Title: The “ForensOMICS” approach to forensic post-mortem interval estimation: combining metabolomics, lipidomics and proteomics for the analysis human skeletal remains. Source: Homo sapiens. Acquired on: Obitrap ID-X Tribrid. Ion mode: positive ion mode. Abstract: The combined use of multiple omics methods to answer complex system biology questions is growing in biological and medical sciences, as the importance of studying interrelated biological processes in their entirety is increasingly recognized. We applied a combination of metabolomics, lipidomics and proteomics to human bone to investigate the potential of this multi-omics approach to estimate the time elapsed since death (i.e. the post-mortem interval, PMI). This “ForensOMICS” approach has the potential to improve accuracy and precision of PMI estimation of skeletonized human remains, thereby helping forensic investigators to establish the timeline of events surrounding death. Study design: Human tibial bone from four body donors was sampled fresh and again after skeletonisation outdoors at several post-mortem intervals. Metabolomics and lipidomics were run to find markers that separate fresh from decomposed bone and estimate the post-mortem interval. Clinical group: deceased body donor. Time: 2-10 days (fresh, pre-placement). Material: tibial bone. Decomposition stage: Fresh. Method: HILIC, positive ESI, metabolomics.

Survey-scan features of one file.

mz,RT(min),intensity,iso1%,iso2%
386.2382,3.21,2.1e5,-,-
288.1543,3.21,1.6e5,-,-
384.2236,3.21,1.2e5,-,-
328.1491,3.21,1.1e5,-,-
540.3288,3.21,1.1e5,-,-
838.6217,3.21,8.3e4,57,-
225.1324,3.21,8.3e4,-,-
438.2336,3.21,7.3e4,-,-
324.1155,3.21,7.0e4,-,-
270.1074,3.21,6.5e4,-,-
410.1700,3.21,6.3e4,-,-
514.3887,3.21,6.2e4,-,-
270.2165,3.22,1.5e5,-,-
328.1855,3.22,1.3e5,-,-
295.1753,3.22,7.8e4,-,-
380.1905,3.22,6.2e4,-,-
352.2311,3.23,1.5e5,-,-
227.2109,3.23,1.0e5,-,-
398.2389,3.23,6.3e4,-,-
310.1366,3.24,7.8e4,-,-
222.0841,3.25,6.9e4,-,-
229.1538,3.26,2.9e5,16,-
128.1428,3.26,2.7e5,-,-
115.1224,3.26,2.7e5,-,-
564.2644,3.26,1.6e5,-,-
358.1477,3.26,8.9e4,-,-
350.1678,3.26,7.5e4,-,-
187.1069,3.26,6.5e4,-,-
140.0700,3.27,3.6e5,-,-
363.1619,3.27,3.3e5,-,-
196.1073,3.27,2.8e5,-,-
129.0653,3.27,2.6e5,-,-
748.5341,3.27,2.5e5,-,-
548.3913,3.27,2.3e5,-,-
475.2174,3.27,2.3e5,31,-
252.0734,3.27,2.1e5,-,-
836.0842,3.27,2.1e5,-,-
463.2265,3.27,1.7e5,-,-
860.6634,3.27,1.5e5,-,-
241.1285,3.27,1.5e5,-,-
